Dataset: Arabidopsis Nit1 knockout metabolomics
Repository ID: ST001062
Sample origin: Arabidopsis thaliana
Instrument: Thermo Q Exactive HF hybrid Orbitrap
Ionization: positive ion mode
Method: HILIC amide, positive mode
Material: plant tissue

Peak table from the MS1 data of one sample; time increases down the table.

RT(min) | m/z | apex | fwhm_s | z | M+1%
7.15 | 335.074 | 1.3e6 | 3 | 1 | 9
7.16 | 214.080 | 5.4e5 | 11 | - | -
7.16 | 342.141 | 1.6e6 | 2 | 1 | 15
7.16 | 380.097 | 7.0e5 | 2 | 1 | 16
7.16 | 180.088 | 6.5e5 | 2 | - | -
7.18 | 263.053 | 4.0e6 | 3 | 1 | 9
7.18 | 74.060 | 9.2e5 | 2 | - | -
7.19 | 146.060 | 3.3e6 | 2 | 1 | 11
7.19 | 325.140 | 2.3e6 | 2 | 1 | 15
7.19 | 118.065 | 1.4e6 | 4 | - | -
7.20 | 74.060 | 1.1e6 | 1 | - | -
7.20 | 72.081 | 7.0e5 | 22 | - | -
7.23 | 386.131 | 1.9e6 | 2 | 1 | 15
7.23 | 224.078 | 1.5e6 | 2 | 1 | 8
7.23 | 102.128 | 7.9e5 | 2 | - | -
7.23 | 116.071 | 5.4e5 | 6 | 1 | 4
7.23 | 88.076 | 4.5e6 | 10 | - | -
7.23 | 146.064 | 4.1e6 | 10 | - | -
7.23 | 84.045 | 8.5e5 | 5 | - | -
7.23 | 92.037 | 6.6e5 | 2 | - | -
7.24 | 321.095 | 2.7e6 | 3 | 1 | 12
7.25 | 305.121 | 6.6e5 | 3 | - | -
7.26 | 338.109 | 1.1e6 | 2 | 1 | 15
7.26 | 217.118 | 6.1e5 | 2 | 1 | 11
7.27 | 176.011 | 9.3e5 | 3 | - | -
7.27 | 87.092 | 7.1e5 | 19 | - | -
7.28 | 214.080 | 5.7e5 | 15 | - | -
7.29 | 101.042 | 3.9e6 | 2 | 1 | 6
7.29 | 174.035 | 3.3e6 | 3 | 1 | 4
7.29 | 70.065 | 2.1e6 | 2 | - | -
7.29 | 133.032 | 2.1e6 | 2 | 1 | 4
7.29 | 118.069 | 1.3e6 | 2 | - | -
7.29 | 439.219 | 1.2e6 | 2 | 1 | 23
7.29 | 271.151 | 8.5e5 | 2 | - | -
7.29 | 104.053 | 6.3e5 | 2 | - | -
7.30 | 158.061 | 3.6e6 | 3 | 1 | 5
7.30 | 321.095 | 2.2e6 | 2 | 1 | 9
7.30 | 84.045 | 8.3e5 | 14 | - | -
7.30 | 102.128 | 7.3e5 | 7 | - | -
7.31 | 255.098 | 4.1e6 | 3 | 1 | 13
7.31 | 123.055 | 1.6e6 | 3 | 1 | 7
7.31 | 118.065 | 1.5e6 | 13 | - | -
7.31 | 305.121 | 7.5e5 | 3 | 1 | 15
7.31 | 74.097 | 4.3e6 | 4 | - | -
7.31 | 250.147 | 2.7e6 | 2 | 1 | 11
7.32 | 304.080 | 1.3e6 | 3 | - | -
7.32 | 288.104 | 9.4e5 | 3 | - | -
7.33 | 259.148 | 6.3e5 | 20 | 1 | 14
7.35 | 329.006 | 8.8e5 | 2 | - | -
7.35 | 344.980 | 8.4e5 | 2 | - | -
7.35 | 307.024 | 7.8e5 | 2 | 1 | 11
7.35 | 276.060 | 7.4e5 | 2 | - | -
7.35 | 146.064 | 4.0e6 | 3 | - | -
7.35 | 404.155 | 2.7e6 | 3 | 1 | 19
7.35 | 86.060 | 2.1e6 | 2 | 1 | 5
7.35 | 409.111 | 1.9e6 | 2 | 1 | 19
7.35 | 103.087 | 1.8e6 | 2 | 1 | 4
7.35 | 263.053 | 1.6e6 | 2 | 1 | 7
7.35 | 309.041 | 1.0e6 | 2 | 1 | 15
7.35 | 432.187 | 7.4e5 | 3 | 1 | 20
7.35 | 293.067 | 5.6e5 | 2 | - | -
7.36 | 247.079 | 9.3e5 | 3 | 1 | 12
7.37 | 156.113 | 6.8e5 | 30 | - | -
7.38 | 141.066 | 3.7e6 | 3 | 1 | 6
7.38 | 197.032 | 2.2e6 | 2 | 1 | 6
7.38 | 74.060 | 9.8e5 | 4 | - | -
7.40 | 380.078 | 1.3e6 | 2 | 1 | 16
7.40 | 364.104 | 1.1e6 | 3 | 1 | 14
7.40 | 74.060 | 8.9e5 | 2 | 1 | 7
7.41 | 180.087 | 5.6e5 | 13 | - | -
7.42 | 102.128 | 6.5e5 | 8 | - | -
7.43 | 88.076 | 4.3e6 | 3 | - | -
7.43 | 131.129 | 2.1e6 | 11 | 1 | 6
7.43 | 350.087 | 7.7e5 | 3 | 1 | 10
7.45 | 162.076 | 4.6e6 | 2 | 1 | 6
7.45 | 145.080 | 1.3e6 | 8 | - | -
7.45 | 196.023 | 1.4e6 | 9 | 1 | 5
7.45 | 249.037 | 1.2e6 | 10 | 1 | 7
7.45 | 244.079 | 1.2e6 | 10 | 1 | 12
7.45 | 184.058 | 5.8e5 | 2 | - | -
7.46 | 89.071 | 2.2e6 | 2 | - | -
7.46 | 72.045 | 6.3e5 | 3 | - | -
7.48 | 89.071 | 1.2e6 | 3 | - | -
7.48 | 194.118 | 8.9e5 | 16 | - | -
7.48 | 319.100 | 3.0e6 | 3 | 1 | 12
7.48 | 74.060 | 1.1e6 | 12 | - | -
7.51 | 147.096 | 2.7e6 | 2 | 1 | 7
7.51 | 233.025 | 1.3e6 | 4 | - | -
7.51 | 188.128 | 5.4e5 | 5 | - | -
7.52 | 496.036 | 9.1e5 | 3 | 1 | 18
7.52 | 277.122 | 8.9e5 | 3 | - | -
7.52 | 323.074 | 7.7e5 | 3 | - | -
7.52 | 88.076 | 4.3e6 | 5 | - | -
7.52 | 469.098 | 3.9e6 | 2 | 1 | 15
7.52 | 240.127 | 3.6e6 | 3 | 1 | 10
7.52 | 452.072 | 2.7e6 | 3 | 1 | 16
7.52 | 490.028 | 1.7e6 | 3 | 1 | 13
7.52 | 474.054 | 1.7e6 | 3 | 1 | 17
7.52 | 394.097 | 1.4e6 | 3 | 1 | 12
7.52 | 512.010 | 1.4e6 | 3 | 1 | 17
7.52 | 497.130 | 1.3e6 | 2 | 1 | 17
7.52 | 142.069 | 7.6e5 | 3 | - | -
7.52 | 527.983 | 6.9e5 | 3 | 1 | 15
7.52 | 410.071 | 6.5e5 | 3 | 1 | 16
7.53 | 98.060 | 1.7e6 | 1 | 1 | 9
7.53 | 160.108 | 8.0e5 | 3 | - | -
7.54 | 399.069 | 1.3e6 | 2 | 1 | 14
7.55 | 72.081 | 1.4e6 | 7 | - | -
7.55 | 175.119 | 1.3e6 | 2 | - | -
7.55 | 160.079 | 2.6e6 | 21 | 1 | 8
7.55 | 383.095 | 2.3e6 | 2 | 1 | 17
7.55 | 70.065 | 1.4e6 | 1 | - | -
7.55 | 182.081 | 1.1e6 | 3 | - | -
7.56 | 130.086 | 1.3e6 | 1 | - | -
7.56 | 236.132 | 1.1e6 | 3 | - | -
7.57 | 217.051 | 2.5e6 | 3 | 1 | 7
7.57 | 497.994 | 1.9e6 | 6 | 1 | 15
7.57 | 258.114 | 7.4e5 | 2 | - | -
7.57 | 308.122 | 6.2e5 | 2 | - | -
7.57 | 364.086 | 6.1e5 | 2 | - | -
7.57 | 210.110 | 5.9e5 | 3 | - | -
7.58 | 72.081 | 3.1e6 | 2 | 1 | 5
7.59 | 90.977 | 4.0e6 | 3 | - | -
7.59 | 155.165 | 6.6e5 | 5 | - | -
7.60 | 187.113 | 3.0e6 | 3 | 1 | 10
7.60 | 160.035 | 2.7e6 | 3 | - | -
7.60 | 226.952 | 2.2e6 | 3 | - | -
7.60 | 550.007 | 1.7e6 | 3 | 1 | 16
7.60 | 162.050 | 1.2e6 | 2 | - | -
7.60 | 158.964 | 7.3e5 | 3 | - | -
7.61 | 162.058 | 3.2e6 | 5 | - | -
7.61 | 64.016 | 3.1e6 | 3 | - | -
7.61 | 221.003 | 2.3e6 | 4 | 1 | 11
7.61 | 236.072 | 2.1e6 | 3 | 1 | 13
7.61 | 177.156 | 1.7e6 | 2 | - | -
7.61 | 111.092 | 1.6e6 | 7 | - | -
7.61 | 446.022 | 1.1e6 | 5 | - | -
7.61 | 242.985 | 6.4e5 | 3 | - | -
7.61 | 276.003 | 2.5e6 | 6 | - | -
7.61 | 116.065 | 1.3e6 | 4 | - | -
7.61 | 218.028 | 9.2e5 | 4 | - | -
7.61 | 424.040 | 8.7e5 | 7 | - | -
7.62 | 168.045 | 2.7e6 | 5 | 1 | 5
7.62 | 215.139 | 2.3e6 | 7 | 1 | 12
7.62 | 154.168 | 2.1e6 | 4 | - | -
7.62 | 468.004 | 2.1e6 | 5 | - | -
7.62 | 130.032 | 1.2e6 | 5 | - | -
7.62 | 366.065 | 1.0e6 | 5 | - | -
7.62 | 441.068 | 1.0e6 | 6 | - | -
7.62 | 87.026 | 9.7e5 | 7 | - | -
7.62 | 128.053 | 8.8e5 | 6 | - | -
7.62 | 182.079 | 8.1e5 | 3 | - | -
7.62 | 205.068 | 7.1e5 | 5 | - | -
7.62 | 210.110 | 6.5e5 | 2 | - | -
7.63 | 88.076 | 3.3e6 | 3 | - | -
7.63 | 156.171 | 6.3e5 | 4 | - | -
7.63 | 72.081 | 4.5e6 | 5 | - | -
7.63 | 344.084 | 3.2e6 | 6 | 1 | 14
7.63 | 198.042 | 2.8e6 | 6 | - | -
7.63 | 197.050 | 1.8e6 | 6 | 1 | 7
7.63 | 240.084 | 1.7e6 | 3 | - | -
7.63 | 162.041 | 1.7e6 | 5 | - | -
7.63 | 118.032 | 1.6e6 | 7 | - | -
7.63 | 342.176 | 1.6e6 | 7 | 1 | 20
7.63 | 86.060 | 1.5e6 | 4 | - | -
7.63 | 696.178 | 1.2e6 | 6 | 1 | 35
7.63 | 119.090 | 1.0e6 | 8 | - | -
7.63 | 102.128 | 8.6e5 | 9 | - | -
7.64 | 130.086 | 4.0e6 | 5 | - | -
7.64 | 347.131 | 2.8e6 | 4 | 1 | 15
7.64 | 240.050 | 2.7e6 | 7 | - | -
7.64 | 229.155 | 2.7e6 | 7 | 1 | 15
7.64 | 360.094 | 2.5e6 | 6 | - | -
7.64 | 182.030 | 2.2e6 | 6 | - | -
7.64 | 81.022 | 2.0e6 | 7 | - | -
7.64 | 87.044 | 1.7e6 | 4 | - | -
7.64 | 257.063 | 1.5e6 | 3 | - | -
7.64 | 308.122 | 1.2e6 | 3 | - | -
7.64 | 81.023 | 1.2e6 | 7 | - | -
7.64 | 114.037 | 1.2e6 | 6 | - | -
7.64 | 364.086 | 9.9e5 | 2 | - | -
7.64 | 162.112 | 8.2e5 | 7 | - | -
7.64 | 132.066 | 8.1e5 | 3 | - | -
7.64 | 553.119 | 8.0e5 | 2 | - | -
7.64 | 210.037 | 7.9e5 | 2 | - | -
7.65 | 160.097 | 3.4e6 | 5 | 1 | 11
7.65 | 212.053 | 1.6e6 | 3 | - | -
7.65 | 483.113 | 5.8e5 | 3 | - | -
7.65 | 286.140 | 5.3e5 | 6 | - | -
7.65 | 246.097 | 5.3e5 | 3 | - | -
7.65 | 129.037 | 1.4e6 | 7 | - | -
7.65 | 218.102 | 1.3e6 | 5 | - | -
7.65 | 342.104 | 1.2e6 | 2 | - | -
7.65 | 316.160 | 1.2e6 | 4 | - | -
7.65 | 298.115 | 8.0e5 | 2 | - | -
7.65 | 204.056 | 6.6e5 | 5 | - | -
7.65 | 319.129 | 6.3e5 | 2 | - | -
7.65 | 180.087 | 6.3e5 | 3 | - | -
7.66 | 198.097 | 1.4e6 | 3 | - | -
7.66 | 229.032 | 1.3e6 | 2 | - | -
